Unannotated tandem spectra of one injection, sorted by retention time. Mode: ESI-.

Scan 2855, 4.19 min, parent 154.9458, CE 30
(70.0371) 10 / (72.9914) 33 / (91.9510) 8 / (154.9458) 999

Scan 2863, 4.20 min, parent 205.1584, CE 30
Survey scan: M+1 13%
(96.2567) 16 / (110.1073) 14 / (148.2408) 16 / (205.1584) 999

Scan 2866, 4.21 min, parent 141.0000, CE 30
(71.5940) 830 / (99.7782) 929 / (113.3786) 999

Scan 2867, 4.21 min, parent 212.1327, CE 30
(92.0490) 326 / (134.0267) 72 / (136.0419) 274 / (140.9998) 356 / (146.0959) 525 / (148.1115) 999 / (156.0109) 253

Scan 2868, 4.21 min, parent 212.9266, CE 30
(92.0490) 163 / (93.0522) 182 / (136.0420) 137 / (137.0457) 105 / (141.0001) 131 / (142.0033) 216 / (147.0994) 484 / (148.1118) 95 / (149.1150) 999 / (156.0111) 80 / (157.0146) 147

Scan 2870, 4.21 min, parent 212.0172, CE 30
(92.0489) 304 / (134.0268) 57 / (136.0421) 204 / (140.9998) 341 / (146.0959) 448 / (148.1115) 999 / (156.0109) 214

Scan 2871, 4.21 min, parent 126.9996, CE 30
(123.1509) 999

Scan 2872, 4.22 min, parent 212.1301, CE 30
(92.0490) 327 / (134.0265) 55 / (136.0421) 222 / (140.9997) 342 / (146.0958) 530 / (148.1115) 999 / (156.0109) 239

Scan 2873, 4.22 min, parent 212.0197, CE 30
(92.0489) 289 / (136.0421) 216 / (140.9999) 308 / (146.0959) 466 / (148.1116) 999 / (156.0108) 232

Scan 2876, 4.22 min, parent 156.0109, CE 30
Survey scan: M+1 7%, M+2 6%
(78.9717) 31 / (92.0489) 464 / (156.0108) 999

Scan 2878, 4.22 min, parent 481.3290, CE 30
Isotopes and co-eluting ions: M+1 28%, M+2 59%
(116.8521) 719 / (377.7862) 922 / (391.2334) 999 / (466.9152) 626

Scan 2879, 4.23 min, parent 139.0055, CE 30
(94.4255) 42 / (96.9585) 999 / (130.9453) 55 / (139.0055) 249

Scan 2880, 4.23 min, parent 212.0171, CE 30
(92.0489) 312 / (134.0265) 56 / (136.0421) 273 / (140.9999) 377 / (146.0958) 471 / (148.1115) 999 / (156.0110) 234

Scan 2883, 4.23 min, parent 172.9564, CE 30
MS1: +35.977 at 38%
(154.9457) 999 / (172.9564) 211

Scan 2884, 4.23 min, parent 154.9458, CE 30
(72.9914) 16 / (154.9458) 999

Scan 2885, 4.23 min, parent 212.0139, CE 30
(92.0490) 323 / (134.0265) 72 / (136.0419) 200 / (140.9998) 347 / (146.0959) 518 / (148.1115) 999 / (156.0109) 274

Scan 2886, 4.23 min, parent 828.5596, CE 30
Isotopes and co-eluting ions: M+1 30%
(78.9574) 126 / (137.0544) 30 / (152.9946) 149 / (222.9999) 67 / (241.0103) 341 / (241.2159) 652 / (288.2919) 474 / (377.2094) 161 / (510.8991) 28 / (539.2618) 125 / (623.5365) 40 / (640.9036) 36 / (645.3601) 31 / (828.5616) 999

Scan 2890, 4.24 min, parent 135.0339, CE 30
(71.2013) 948 / (89.9465) 974 / (110.1942) 944 / (117.7030) 999

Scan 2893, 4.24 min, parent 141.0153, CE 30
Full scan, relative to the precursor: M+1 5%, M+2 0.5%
(118.4587) 999

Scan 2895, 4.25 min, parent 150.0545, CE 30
(107.0361) 428 / (108.0437) 38 / (114.9355) 26 / (130.1740) 18 / (136.0600) 20 / (150.0544) 999

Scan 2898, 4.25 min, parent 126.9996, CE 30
(86.2746) 958 / (94.4985) 939 / (97.1003) 999 / (106.7890) 914

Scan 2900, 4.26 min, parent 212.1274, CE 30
(92.0490) 320 / (134.0263) 54 / (136.0421) 236 / (140.9998) 332 / (146.0959) 494 / (148.1115) 999 / (156.0108) 218

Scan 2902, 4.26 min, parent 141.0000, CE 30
(81.9667) 767 / (83.6267) 999 / (96.1396) 885 / (102.4458) 751

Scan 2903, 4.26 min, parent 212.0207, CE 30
(92.0490) 277 / (134.0266) 60 / (136.0420) 192 / (140.9999) 373 / (146.0959) 420 / (148.1115) 999 / (156.0109) 221 / (212.0242) 73

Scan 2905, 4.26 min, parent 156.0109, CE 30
(79.9794) 31 / (92.0490) 447 / (156.0109) 999

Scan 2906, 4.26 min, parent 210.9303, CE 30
(148.0993) 80 / (148.1116) 270 / (154.9463) 355 / (156.9414) 102 / (172.9573) 96 / (174.9520) 999 / (197.2313) 615

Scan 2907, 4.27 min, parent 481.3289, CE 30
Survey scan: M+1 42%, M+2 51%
(110.1520) 451 / (149.9502) 434 / (177.5811) 429 / (181.4355) 421 / (220.0293) 386 / (260.6420) 424 / (391.2325) 999

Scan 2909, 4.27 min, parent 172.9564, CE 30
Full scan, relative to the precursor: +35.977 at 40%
(154.9458) 999 / (172.9563) 205

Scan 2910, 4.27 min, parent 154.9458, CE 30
(72.9913) 19 / (92.0492) 10 / (144.9673) 7 / (154.9457) 999

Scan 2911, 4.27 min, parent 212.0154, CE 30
(92.0489) 287 / (134.0266) 48 / (136.0422) 220 / (140.9998) 347 / (146.0959) 454 / (148.1116) 999 / (156.0107) 213

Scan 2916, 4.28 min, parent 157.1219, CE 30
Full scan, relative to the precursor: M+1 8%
(75.0070) 51 / (93.0526) 134 / (98.9376) 167 / (113.9247) 789 / (157.1219) 999

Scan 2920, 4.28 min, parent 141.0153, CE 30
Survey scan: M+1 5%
(73.4845) 822 / (85.6326) 844 / (102.0930) 982 / (116.0168) 811 / (128.0143) 887 / (135.3314) 999

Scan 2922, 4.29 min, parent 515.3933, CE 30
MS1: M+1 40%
(294.8751) 938 / (304.2150) 999 / (339.1198) 973 / (426.4995) 843

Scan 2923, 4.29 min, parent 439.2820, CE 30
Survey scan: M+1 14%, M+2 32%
(179.8585) 926 / (203.1844) 999 / (209.9262) 862 / (270.0933) 749

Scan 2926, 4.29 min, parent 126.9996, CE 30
(70.0517) 716 / (73.0074) 999 / (77.8880) 751 / (88.9947) 736 / (90.9833) 978 / (91.1183) 757 / (91.9949) 764 / (93.9614) 892 / (94.0731) 782 / (98.0074) 774 / (101.0831) 985 / (106.9560) 724 / (114.9538) 779

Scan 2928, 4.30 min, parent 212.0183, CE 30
(92.0490) 313 / (134.0263) 71 / (136.0421) 227 / (140.9999) 343 / (146.0959) 473 / (148.1115) 999 / (156.0109) 254

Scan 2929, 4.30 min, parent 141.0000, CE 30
(70.9247) 839 / (94.9467) 999 / (110.1288) 896

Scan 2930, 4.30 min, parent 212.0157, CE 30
(92.0489) 304 / (136.0421) 223 / (140.9998) 314 / (146.0959) 444 / (148.1115) 999 / (156.0107) 232

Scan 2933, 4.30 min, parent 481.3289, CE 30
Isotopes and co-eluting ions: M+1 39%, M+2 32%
(71.0161) 341 / (119.9708) 332 / (296.2166) 323 / (391.2304) 999

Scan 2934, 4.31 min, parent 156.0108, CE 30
(78.9717) 28 / (92.0490) 447 / (156.0109) 999

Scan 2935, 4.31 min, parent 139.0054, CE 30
(96.9585) 999 / (139.0055) 281

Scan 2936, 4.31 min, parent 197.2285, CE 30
(78.5142) 546 / (154.9456) 999 / (176.9286) 955

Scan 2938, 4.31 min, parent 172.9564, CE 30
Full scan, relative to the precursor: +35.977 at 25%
(154.9458) 999 / (172.9563) 196

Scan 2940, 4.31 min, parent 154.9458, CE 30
(72.9914) 13 / (124.8956) 9 / (153.1823) 9 / (154.9458) 999

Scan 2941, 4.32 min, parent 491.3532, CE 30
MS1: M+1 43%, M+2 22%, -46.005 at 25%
(123.7924) 999 / (130.4752) 960 / (250.7931) 997 / (288.0697) 856 / (338.2549) 852

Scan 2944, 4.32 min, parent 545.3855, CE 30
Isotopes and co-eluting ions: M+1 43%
(110.9090) 888 / (132.8783) 897 / (135.9986) 999 / (147.1252) 917 / (155.0417) 940 / (174.7848) 880 / (196.9888) 880 / (198.7988) 901 / (208.1152) 880 / (210.9584) 986 / (215.1397) 938 / (257.7886) 932 / (270.1123) 891 / (276.9395) 997 / (455.1274) 935 / (468.1727) 961 / (495.0245) 895 / (498.8242) 924

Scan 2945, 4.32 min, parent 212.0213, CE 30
(92.0490) 354 / (134.0264) 59 / (136.0422) 232 / (140.9999) 350 / (146.0959) 482 / (148.1116) 999 / (156.0108) 213 / (196.8083) 66 / (212.0245) 111

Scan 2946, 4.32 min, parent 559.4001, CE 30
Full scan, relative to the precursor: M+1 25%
(125.2545) 128 / (147.7309) 107 / (199.1692) 999

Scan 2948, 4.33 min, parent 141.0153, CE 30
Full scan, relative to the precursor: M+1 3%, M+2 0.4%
(71.0715) 679 / (71.0888) 733 / (83.0250) 864 / (95.0685) 643 / (106.0048) 999 / (108.9250) 853 / (129.1686) 887 / (130.0990) 698 / (133.0425) 763 / (134.9205) 798

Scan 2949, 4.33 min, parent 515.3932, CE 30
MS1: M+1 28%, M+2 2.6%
(86.6622) 758 / (90.6122) 685 / (113.7372) 810 / (115.2414) 903 / (158.7687) 643 / (201.3496) 999 / (324.1910) 791 / (467.9037) 772

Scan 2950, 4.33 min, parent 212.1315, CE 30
(92.0490) 321 / (93.0330) 47 / (134.0263) 53 / (136.0423) 268 / (141.0000) 346 / (146.0959) 532 / (148.1116) 999 / (156.0109) 240

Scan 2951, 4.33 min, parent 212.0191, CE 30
(92.0490) 285 / (134.0266) 50 / (136.0421) 265 / (140.9997) 351 / (146.0959) 480 / (148.1116) 999 / (156.0107) 215

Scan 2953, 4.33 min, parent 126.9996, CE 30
(96.3353) 808 / (101.0016) 735 / (118.1680) 999 / (118.4703) 836

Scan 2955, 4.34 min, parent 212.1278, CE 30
(92.0490) 368 / (134.0262) 55 / (136.0422) 224 / (140.9999) 322 / (146.0958) 446 / (148.1115) 999 / (156.0107) 239

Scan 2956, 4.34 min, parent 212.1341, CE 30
(92.0489) 317 / (134.0266) 55 / (136.0420) 221 / (140.9998) 336 / (146.0957) 519 / (148.1115) 999 / (156.0109) 232

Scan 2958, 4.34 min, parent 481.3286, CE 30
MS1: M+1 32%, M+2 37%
(117.9736) 247 / (268.9355) 238 / (305.2040) 299 / (391.2314) 999

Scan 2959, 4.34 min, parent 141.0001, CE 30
(76.0222) 773 / (81.0376) 936 / (87.0273) 835 / (88.8851) 875 / (99.0809) 741 / (104.9007) 926 / (104.9080) 959 / (105.9342) 849 / (108.9806) 846 / (115.0264) 999 / (115.0558) 931 / (115.0641) 990 / (137.8805) 943

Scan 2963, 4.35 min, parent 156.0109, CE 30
(92.0490) 410 / (156.0109) 999

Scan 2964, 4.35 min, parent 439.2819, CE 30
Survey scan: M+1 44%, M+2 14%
(83.0483) 999 / (198.0962) 583 / (198.1159) 592 / (304.2021) 317

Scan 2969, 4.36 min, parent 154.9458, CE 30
(72.9915) 21 / (110.2770) 11 / (154.9458) 999

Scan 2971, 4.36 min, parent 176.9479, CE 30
(94.9789) 65 / (156.9415) 999 / (158.9377) 73 / (176.9479) 183

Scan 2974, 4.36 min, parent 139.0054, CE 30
(87.0199) 76 / (96.9584) 999 / (139.0052) 318

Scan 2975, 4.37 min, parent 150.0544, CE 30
(105.9533) 20 / (107.0361) 364 / (108.0440) 36 / (117.1561) 18 / (150.0545) 999

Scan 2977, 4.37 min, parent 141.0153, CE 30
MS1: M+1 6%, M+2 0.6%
(83.7744) 962 / (84.6910) 853 / (84.8452) 959 / (90.4164) 926 / (102.9307) 999 / (122.6189) 926

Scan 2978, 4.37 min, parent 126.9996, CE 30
(70.2959) 999 / (92.1959) 876

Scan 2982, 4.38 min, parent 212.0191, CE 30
(92.0490) 324 / (134.0266) 57 / (136.0422) 214 / (140.9999) 319 / (146.0959) 438 / (148.1116) 999 / (156.0110) 213

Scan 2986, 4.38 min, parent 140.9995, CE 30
(71.8839) 732 / (72.9645) 718 / (80.9565) 879 / (80.9985) 734 / (88.0102) 947 / (94.9886) 975 / (95.8567) 727 / (96.0085) 999

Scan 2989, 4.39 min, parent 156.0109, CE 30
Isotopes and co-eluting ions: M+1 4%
(79.9795) 39 / (92.0490) 479 / (156.0108) 999

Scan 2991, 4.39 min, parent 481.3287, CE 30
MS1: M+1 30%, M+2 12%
(70.8665) 675 / (101.8254) 817 / (349.7173) 739 / (391.2319) 999

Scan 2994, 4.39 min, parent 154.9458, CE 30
(72.9914) 21 / (154.9458) 999

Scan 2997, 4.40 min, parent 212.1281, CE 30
(92.0490) 331 / (134.0266) 57 / (136.0421) 236 / (140.9998) 344 / (146.0959) 507 / (148.1115) 999 / (156.0107) 241

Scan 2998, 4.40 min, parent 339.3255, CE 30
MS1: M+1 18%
(256.9037) 9 / (339.3254) 999

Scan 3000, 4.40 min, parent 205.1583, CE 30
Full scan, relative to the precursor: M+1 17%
(74.0448) 15 / (103.9327) 15 / (166.8190) 20 / (203.0067) 15 / (205.1585) 999

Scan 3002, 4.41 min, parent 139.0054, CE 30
(96.9583) 999 / (106.0114) 57 / (139.0054) 294

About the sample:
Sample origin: Homo sapiens
Instrument: Thermo Q Exactive Plus Orbitrap
Time: time point 5
Material: jejunum lumen supernatant
Method: CSH, negative mode
This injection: factor: Time point 5
Study: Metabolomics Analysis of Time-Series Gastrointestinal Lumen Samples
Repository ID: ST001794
